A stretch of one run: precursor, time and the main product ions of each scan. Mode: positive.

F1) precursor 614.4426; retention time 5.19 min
m/e;Relative
556.9821;999
311.9613;399
558.0316;347
559.0397;268
556.0506;243
510.0412;177
584.0579;141
596.1065;123
597.1532;95
571.0206;87
595.1415;73
310.9529;70
598.0967;63
555.0145;61
312.9326;60
536.0304;57
584.9945;56
583.1277;52
328.9362;45
572.1478;44
567.0370;43
371.9512;42
288.9499;41
294.1140;37
508.0948;31
496.9165;31
478.1172;30

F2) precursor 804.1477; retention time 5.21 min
m/e;Relative
326.9284;999
784.2473;934
558.1404;680
786.2309;647
556.0308;638
499.0876;628
785.3275;557
616.2085;500
617.2001;480
478.1158;472
555.2123;448
643.1537;320
769.0939;316
527.9907;312
546.9520;305
748.0534;290
755.2728;278
770.1782;271
765.0845;270
535.9595;261
747.1649;257
772.2145;257
554.1493;254
362.8782;250
785.0047;232
538.9280;228
774.1475;221
794.8981;220
767.1473;213
739.9911;210
787.2683;205
385.7092;202
344.8658;194
549.1360;194
475.8972;191
553.0400;191

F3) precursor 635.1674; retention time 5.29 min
m/e;Relative
328.8763;999
311.9639;964
616.0760;715
617.1414;641
555.0538;577
599.1960;507
396.9608;435
556.1661;406
617.8806;368
574.2394;367
619.1131;341
572.3201;303
365.0217;245
578.0156;245
312.3144;232
558.4297;230
383.8206;223
610.9930;222
304.9851;218
538.7477;207
298.9787;203
602.0975;200
576.8899;199
352.9980;189
396.0652;189
624.5529;188
378.9558;182
466.2406;180
397.9532;172
618.2201;165
378.0000;156
606.0530;153
562.0485;152
615.1632;150
571.1866;148
558.0532;145

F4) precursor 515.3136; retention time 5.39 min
m/e;Relative
387.0032;999
316.8936;426
483.1165;383
456.9908;329
498.0410;326
294.9905;313
161.0217;297
499.0472;267
460.8974;229
423.9906;213
286.8339;205
496.9649;200
496.0092;195
360.9903;177
334.9282;163
403.4904;151
443.0205;142
458.0529;137
495.2464;126
471.0531;122
261.0212;121
328.8969;120
415.9279;119
300.0844;106
218.9908;103
235.8342;98
221.1468;96
157.9902;96
469.1809;95
408.1473;89
481.1464;89
317.8648;88
336.8654;79
479.7706;67
484.0832;66
187.0829;65

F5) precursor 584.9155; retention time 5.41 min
m/e;Relative
328.9177;999
567.1091;587
278.9594;575
566.0588;478
349.0002;422
346.9631;375
551.1086;328
522.1351;320
568.1263;300
548.1334;294
349.9985;269
345.0074;261
326.8237;244
332.1666;236
304.9732;189
530.8663;187
344.7708;185
362.1809;182
236.9324;172
565.0760;169
520.8967;163
333.0842;158
270.8343;158
285.8971;155
287.8655;155
164.8968;149
351.0530;147
495.9904;146
379.7996;142
444.8046;140
340.9063;138
275.1471;138
206.9903;135
504.0188;130
390.9596;128
279.8035;121

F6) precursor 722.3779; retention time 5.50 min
m/e;Relative
704.2787;999
690.3279;638
372.9682;623
705.3469;610
720.4886;532
691.2885;436
706.2374;277
414.0546;200
676.3371;168
692.1359;166
535.1031;148
704.5253;139
702.9199;138
204.0709;129
661.1789;119
577.8367;108
268.9135;95
585.2405;92
703.9005;90
691.0925;87
475.3475;86
394.9593;84
576.2403;84
374.0849;75
439.7105;72
444.0218;70
663.2760;70
392.8341;65
687.0935;63
584.2399;63
468.8970;63
620.7712;60
704.8720;60
626.0845;60
680.0845;60
651.1501;58

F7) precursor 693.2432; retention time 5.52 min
m/e;Relative
675.2140;999
676.1843;426
615.1794;275
616.1748;253
674.0862;191
436.9081;107
556.1171;91
616.3345;91
656.0219;82
527.0375;73
475.8656;72
450.8968;66
640.5221;59
342.9530;56
499.9594;55
657.1780;52
537.1544;50
587.0732;45
644.5557;45
371.9281;44
641.1473;42
452.8653;39
648.0217;37
382.0845;37
394.8031;36
370.8969;34
657.9555;33
353.0217;33
521.8655;31
378.1800;31
422.9278;31
598.9283;31
559.2410;30

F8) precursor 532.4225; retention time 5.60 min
m/e;Relative
311.9891;999
312.9955;148
276.9854;130
293.9715;46

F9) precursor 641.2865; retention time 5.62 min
m/e;Relative
623.0936;999
624.0538;257
300.8546;152
344.9495;140
625.0917;82
624.2770;73
301.8256;40
622.0566;37

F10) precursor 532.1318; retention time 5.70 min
m/e;Relative
276.9778;999
311.9828;218
277.9287;128

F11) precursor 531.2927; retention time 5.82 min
m/e;Relative
311.9875;999
514.1134;960
276.9552;357
515.0692;203
313.0446;195
293.9944;188
309.9747;137
374.0295;120
277.9695;66
512.9713;53
512.0291;46
232.0470;41
314.9919;41
496.0338;39
206.9718;38
404.9281;34
311.1710;31

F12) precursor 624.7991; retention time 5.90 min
m/e;Relative
302.9459;999
344.8896;511
342.9191;453
493.0676;447
565.1584;197
607.2024;184
608.0786;174
605.1827;171
304.0094;158
562.9973;136
535.0129;129
345.8392;119
416.9210;119
564.1468;113
606.2162;110
343.8610;109
358.9287;107
347.0095;103
362.9082;103
300.8563;98
539.0593;93
577.2094;92
493.9972;85
400.8965;85
547.0220;80
591.1467;78
541.0048;77
286.9534;69
329.8655;68
565.9459;67
291.9624;65
569.0068;64
514.4596;63
288.9333;60
586.8658;59
541.9353;57

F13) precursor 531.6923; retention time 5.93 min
m/e;Relative
276.9475;999
312.0170;204
277.9661;177
514.1090;145
279.0387;70
515.0906;67
312.9056;55
294.0569;45
272.9281;33

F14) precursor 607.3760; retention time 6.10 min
m/e;Relative
314.9962;999
588.1621;455
604.9298;410
587.9272;393
438.7405;298
342.9000;288
563.0228;253
347.0534;241
591.2405;226
282.1157;206
189.1176;206
384.0843;194
411.1780;191
443.9594;183
393.9952;180
406.7726;176
247.8658;170
329.0531;169
344.9591;168
466.9283;165
295.8442;162
546.0861;160
280.9280;158
544.9159;150
587.7092;145
590.0576;144
301.2092;139
441.9782;131
553.2056;130
569.8667;129
371.1156;129
423.8647;116
518.0388;115
169.0529;115
556.5844;114
461.7481;113

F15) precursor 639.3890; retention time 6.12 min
m/e;Relative
471.8858;999
316.8940;836
344.9362;794
623.1360;783
372.8669;713
400.9400;607
443.8883;473
305.8118;429
472.7268;400
304.9922;356
537.9488;296
581.0555;293
244.8948;280
432.8050;271
366.0128;264
416.9250;249
427.9494;244
578.1343;243
518.9906;243
585.0548;241
302.9423;240
374.8380;234
262.9409;232
601.2781;231
620.0045;227
474.0351;219
582.0710;193
311.9395;192
405.8343;185
491.0215;183
604.1861;167
358.8974;159
454.9281;158
230.8965;155
551.0257;153
472.9939;153

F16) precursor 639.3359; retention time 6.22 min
m/e;Relative
518.9709;999
623.2084;976
471.9489;804
578.9729;668
344.9538;559
443.9387;553
472.9731;320
579.9332;263
620.1707;261
448.8715;251
490.8823;245
311.9401;244
304.9342;224
473.9760;199
519.8640;191
622.3148;185
621.2849;184
442.1147;183
552.0640;180
415.8532;178
492.0548;173
596.1084;173
456.0341;166
358.9486;166
581.0394;163
485.9593;154
520.0439;153
305.8906;149
372.9848;146
473.7143;143
491.0868;142
496.0380;136
262.9546;136
509.0025;135
621.1049;130
493.9647;129

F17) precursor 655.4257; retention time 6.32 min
m/e;Relative
300.9007;999
623.0952;836
344.9243;514
431.9520;274
624.1028;227
635.9814;146
592.2681;140
487.9393;121
637.2155;116
638.2837;97
341.8969;89
633.4922;87
593.9837;85
301.9589;81
387.8828;76
639.0543;74
488.9300;74
536.0547;74
607.9916;71
624.2621;68
367.7724;67
345.8340;64
406.8711;64
301.7762;62
247.8980;62
594.8035;62
550.4091;58
489.9372;57
495.8031;56
611.1154;55
227.8343;55
563.2848;54
216.0844;53
519.1476;52
599.1105;51
601.9284;51

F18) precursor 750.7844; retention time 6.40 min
m/e;Relative
733.3004;999
516.9739;819
731.4008;819
568.0635;782
386.9722;739
516.0166;558
706.1803;540
515.0630;529
704.1300;501
583.0884;489
585.0446;477
585.9434;453
584.0366;434
514.8543;415
713.9355;410
730.9522;403
732.1338;398
734.2471;329
732.3540;324
522.9817;316
542.6175;290
660.2408;286
723.8666;284
669.3229;283
569.0381;280
431.0288;273
525.4359;264
517.9098;256
636.1599;251
401.8977;244
683.0531;240
702.0845;234
322.8654;228
654.9915;227
597.0551;225
697.9905;224

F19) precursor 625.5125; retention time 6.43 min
m/e;Relative
606.0786;999
607.3215;699
606.9758;580
459.0063;501
552.0804;484
564.2155;453
525.8656;447
565.0081;419
568.9379;415
580.0118;410
344.8713;410
390.7481;408
322.9602;402
608.3985;396
509.0976;371
325.8499;353
350.7770;352
510.9571;346
295.1472;344
566.0490;324
589.1863;319
566.9935;304
502.0222;300
588.1338;296
479.8727;296
369.8352;294
338.8969;282
529.0255;278
304.9422;277
419.9906;274
375.7717;273
348.1779;265
358.8969;265
458.0020;261
188.9771;260
565.7365;258

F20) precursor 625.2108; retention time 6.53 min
m/e;Relative
595.2164;999
432.9305;707
303.9734;587
344.9589;579
252.9305;500
567.9871;467
607.0917;429
513.1479;388
333.1358;381
304.8797;354
418.0530;352
352.8031;339
445.8656;319
550.0222;304
349.8032;294
302.8879;290
554.0219;281
286.9979;275
345.8701;257
596.1216;255
551.0530;238
528.6155;236
358.9381;232
220.9930;231
300.0216;227
419.9601;221
443.7410;207
406.0526;197
582.4597;195
380.0531;185
356.0536;181
606.2213;177
330.9875;176
231.0531;176
266.8655;175
337.8027;172

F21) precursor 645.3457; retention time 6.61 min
m/e;Relative
324.9023;999
396.9219;384
627.1190;182
352.8938;172
325.9032;160
397.9153;88
306.8828;82
557.0438;76
380.9214;59
342.9143;51
378.9816;43
626.1827;43
628.1098;38
326.9945;38
558.1184;37
585.1115;33

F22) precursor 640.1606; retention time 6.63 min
m/e;Relative
320.9127;999
605.0862;540
606.1176;137
321.9617;84
344.8654;45
621.1283;43
623.1878;37
293.9376;34

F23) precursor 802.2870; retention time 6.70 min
m/e;Relative
568.0677;999
550.0422;981
522.1029;747
504.0881;649
505.0730;285
551.0582;208
756.1138;189
523.0896;182
569.0024;176
566.0546;121
548.1208;82
567.1338;67
568.5167;67
506.1363;60
756.3106;56
757.2338;53
755.1968;49
333.9252;46
520.0885;40
502.1182;36
754.1496;32
549.2627;32
755.6906;31
334.9032;30

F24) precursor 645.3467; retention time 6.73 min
m/e;Relative
349.9866;999
324.9473;529
348.9650;514
626.0091;473
627.1217;453
626.2349;344
347.9257;333
396.9224;320
628.1058;250
585.0983;232
350.8324;202
627.3738;172
304.9338;166
554.2142;162
584.0394;157
626.7279;147
409.8312;145
440.9355;144
306.9866;140
466.0382;138
629.1702;136
305.9560;135
352.9028;130
570.1470;128
574.0331;128
295.0218;127
608.1826;126
543.2719;117
226.8657;117
318.9376;115
411.7223;112
205.1777;111
616.1244;109
609.9865;106
223.8974;106
573.0613;105

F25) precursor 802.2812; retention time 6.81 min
m/e;Relative
504.0390;999
568.0681;965
522.0143;656
551.0457;496
569.0215;445
550.0478;431
785.2580;411
505.0664;375
568.4858;302
567.0031;259
479.9795;252
783.9723;250
481.0502;241
759.1616;230
783.1765;227
508.9795;220
333.9574;193
376.9280;183
618.1385;176
551.9004;173
592.3799;158
742.1165;157
352.9285;147
739.2844;147
519.1938;146
739.9907;137
741.3657;136
539.7723;134
766.2407;130
786.1204;123
632.5218;122
678.3037;121
783.5682;121
760.7410;121
483.5219;119
758.1471;116

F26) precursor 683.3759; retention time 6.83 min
m/e;Relative
360.8686;999
344.9225;604
361.8648;168
434.9451;164
345.9836;112
595.2084;100
655.1208;78
432.9818;73
362.8669;71
665.0907;68
666.0674;67
432.7805;51
448.7818;45
400.9965;44
517.3416;43
468.8030;43
416.8684;42
371.0215;41
435.9194;40
418.0134;40
477.8983;40
663.9603;40
510.2719;39
647.0679;39
390.2717;38
637.1401;37
361.3743;37
664.1371;37
581.0657;35
414.0848;35
663.6985;35
334.9954;33

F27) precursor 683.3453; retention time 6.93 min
m/e;Relative
344.9437;999
360.9158;567
376.9277;390
664.0846;283
665.1009;235
667.1762;205
361.8845;185
618.2405;152
434.9155;147
454.9153;135
664.2976;128
461.8661;127
416.9100;126
583.1799;122
630.2098;120
598.8970;117
331.9913;117
443.9903;116
566.1130;108
581.0818;104
637.9348;103
332.9278;103
420.7094;97
468.8654;97
446.4309;95
264.7719;92
569.0844;89
514.9730;89
504.8345;87
498.8655;82
212.1155;81
665.2319;80
417.7774;79
480.0218;77
632.5222;77
606.3124;76

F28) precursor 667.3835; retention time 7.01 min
m/e;Relative
344.8922;999
649.1112;124
345.9216;117
400.9654;67
651.1597;60
650.1245;57
607.1431;57
418.9586;46
401.9770;39
286.9162;38
402.8482;37
343.0554;34

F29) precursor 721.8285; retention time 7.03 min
m/e;Relative
703.3745;999
377.0942;703
704.3781;663
703.0807;538
704.0840;512
660.1152;367
395.0746;350
410.9538;336
679.3032;294
452.8345;259
477.9287;249
396.0729;234
384.7900;223
638.1057;214
606.7097;209
422.9951;208
645.8683;202
408.9759;189
644.9282;187
521.0219;184
364.9284;183
551.0712;172
378.1152;171
288.0842;168
574.0217;155
623.0430;155
359.9872;152
530.0851;149
687.1999;145
480.0842;145
705.2335;138
271.0853;137
638.3439;136
702.0223;136
429.6782;135
557.1226;133

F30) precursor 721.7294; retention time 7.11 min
m/e;Relative
703.2292;999
702.1522;600
562.3467;505
304.8067;489
506.0804;411
687.1936;397
657.1871;387
263.0842;384
519.0842;360
252.0531;343
465.9479;320
469.8968;310
637.9908;306
640.4760;293
662.2094;288
709.4616;280
328.0050;271
660.9282;247
587.1156;245
510.1181;245
555.0450;243
619.0843;242
483.7724;239
501.1745;238
648.1175;233
546.9597;231
616.1779;222
350.0729;218
406.7095;217
396.1779;217
438.8672;214
704.2762;213
635.0841;211
690.9810;204
487.9362;202
684.4769;192

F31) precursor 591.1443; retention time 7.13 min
m/e;Relative
284.9034;999
400.9892;759
286.9689;684
573.1019;460
547.0866;409
531.1666;400
244.1026;360
326.9860;353
300.9943;332
200.9466;323
529.1719;314
328.9682;297
526.7467;286
309.1797;285
572.7760;285
574.2698;285
507.9810;284
492.0846;275
400.7674;260
345.0703;254
304.8848;253
288.1417;249
571.0219;247
402.8276;240
211.9279;236
268.9052;227
362.9596;203
557.1520;195
349.0219;189
517.9600;187
546.1169;181
199.0021;180
285.9443;179
572.1105;179
471.0143;178
558.0219;173

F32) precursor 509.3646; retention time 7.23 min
m/e;Relative
405.8784;999
406.8257;323
340.9255;301
392.9677;287
326.8402;234
392.7786;190
490.0004;160
433.8374;152
374.8956;147
448.9177;141
436.9032;136
492.9792;120
329.0116;119
373.8875;117
446.9541;114
408.8060;112
307.0228;108
366.9145;97
407.9713;96
461.9591;94
391.9189;87
406.9502;86
451.8653;86
450.0208;84
332.9574;81
271.3040;80
464.9592;77
430.8967;73
364.8344;72
145.0219;72
396.9594;70
389.8344;69
299.1781;69
478.9908;68
220.9595;68
299.9910;67

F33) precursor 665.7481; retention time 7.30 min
m/e;Relative
344.9175;999
342.9230;278
400.9153;224
418.9890;182
579.0851;167
305.9443;143
607.1573;127
304.9383;105
345.9293;87
343.9567;85
244.9287;69
372.9322;69
565.0724;67
268.9881;63
628.0925;57
482.9807;46
608.2645;46
288.9699;46
199.0368;41
285.0172;39
286.8899;38
351.9570;35
648.0201;33
350.9098;32
609.0536;31
647.2869;31

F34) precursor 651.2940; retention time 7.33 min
m/e;Relative
329.0003;999
633.1713;176
634.1710;115
199.0680;113
330.9961;108
305.0075;107
331.9084;100
197.1467;99
371.0503;97
563.1782;89
407.0614;86
302.8344;81
329.9146;80
635.2011;78
295.8996;72
402.8505;70
431.0883;70
632.4125;67
593.2255;67
385.8971;65
423.1155;65
596.0004;62
360.8655;58
615.1219;57
290.8969;55
346.9459;49
634.9117;49
564.0844;49
579.0845;48
431.9166;47
482.8549;47
589.8344;47
553.0217;45
418.9924;45
384.9437;44
383.8969;44

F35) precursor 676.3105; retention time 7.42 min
m/e;Relative
304.9290;999
322.9018;480
262.8900;111
305.9617;105
323.9904;78
658.2191;73
641.1456;71
216.9474;63
265.9041;60
226.9329;53
276.9140;50
656.2362;49
244.9570;40
244.7792;39
264.7446;37
343.1090;36
618.2106;34
320.9539;34
657.8909;34
335.8968;33
186.1157;33
657.2244;33
524.2405;32
188.9038;31

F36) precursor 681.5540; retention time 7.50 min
m/e;Relative
344.9705;999
400.9232;521
358.8722;474
432.9134;386
416.8424;273
360.8892;245
665.1957;218
359.8407;203
635.1625;195
373.9593;189
370.9279;160
663.1014;158
662.0431;143
345.8616;143
304.9393;122
650.2018;114
624.0654;109
621.0101;105
637.2432;104
287.9103;103
620.1598;100
579.0061;93
595.0094;93
222.8653;86
403.8031;86
609.0536;85
664.1906;84
462.8656;78
447.9574;76
642.2094;76
541.1116;75
358.9662;74
484.8970;72
372.9210;65
540.8660;64
483.8984;63

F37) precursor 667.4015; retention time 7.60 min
m/e;Relative
344.9177;999
345.9257;151
400.8664;102
579.0609;56
651.1023;44
611.0504;40
648.0504;39
636.0671;35
649.2552;34
384.6783;30

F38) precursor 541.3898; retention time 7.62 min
m/e;Relative
358.8650;999
523.1070;842
305.0067;692
481.0225;624
397.0221;421
521.9905;369
411.8875;359
445.9594;347
240.8035;342
524.2718;333
202.8096;316
307.8969;314
505.3369;314
462.9908;289
242.0642;278
411.0843;265
454.8998;264
447.7716;245
482.9281;243
476.9604;238
504.9904;230
422.0221;219
325.9469;217
525.0350;196
468.8053;194
466.0222;187
276.2088;174
173.0216;169
306.9904;168
288.0209;162
525.3118;162
360.9898;160
281.0529;156
223.1149;150
538.2444;147
386.9906;147

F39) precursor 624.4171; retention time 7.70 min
m/e;Relative
315.9423;999
302.0048;798
227.9849;655
199.0748;638
259.9440;535
241.9554;498
304.9050;340
216.0062;303
199.9475;285
204.9600;269
214.0510;251
606.1792;231
244.0204;218
419.9593;213
264.9724;204
211.9426;201
288.9338;199
344.0265;199
256.0350;198
198.0168;194
595.1581;186
368.9208;182
189.8258;182
171.0408;174
300.1056;174
263.0123;170
226.9028;159
196.8867;156
498.9027;150
204.0220;148
224.0409;145
183.9391;139
202.9779;138
418.9944;137
223.0790;136
344.8106;136

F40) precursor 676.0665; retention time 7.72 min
m/e;Relative
322.9418;999
659.0702;596
612.6147;557
369.4411;551
657.1531;512
304.9127;439
454.0219;436
442.9280;414
306.0530;387
597.1467;350
616.2720;348
552.8972;345
458.9623;324
470.9594;298
629.9041;296
516.8662;292
488.8657;292
658.0260;287
437.8416;283
427.9907;249
656.1040;248
640.0547;243
548.8344;240
631.0175;239
438.0056;237
436.9906;236
336.9962;235
642.1472;233
622.9912;226
447.8655;225
220.9602;217
588.1470;213
338.2718;209
515.9911;204
638.0223;198
604.9976;191

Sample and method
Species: Fungi
MS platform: amaZon X
Preparation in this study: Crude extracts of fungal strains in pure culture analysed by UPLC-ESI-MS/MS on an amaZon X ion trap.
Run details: material: crude extract of pure fungal culture; setting: root endosphere isolate; method: UPLC-ESI-MS/MS, amaZon X
Study: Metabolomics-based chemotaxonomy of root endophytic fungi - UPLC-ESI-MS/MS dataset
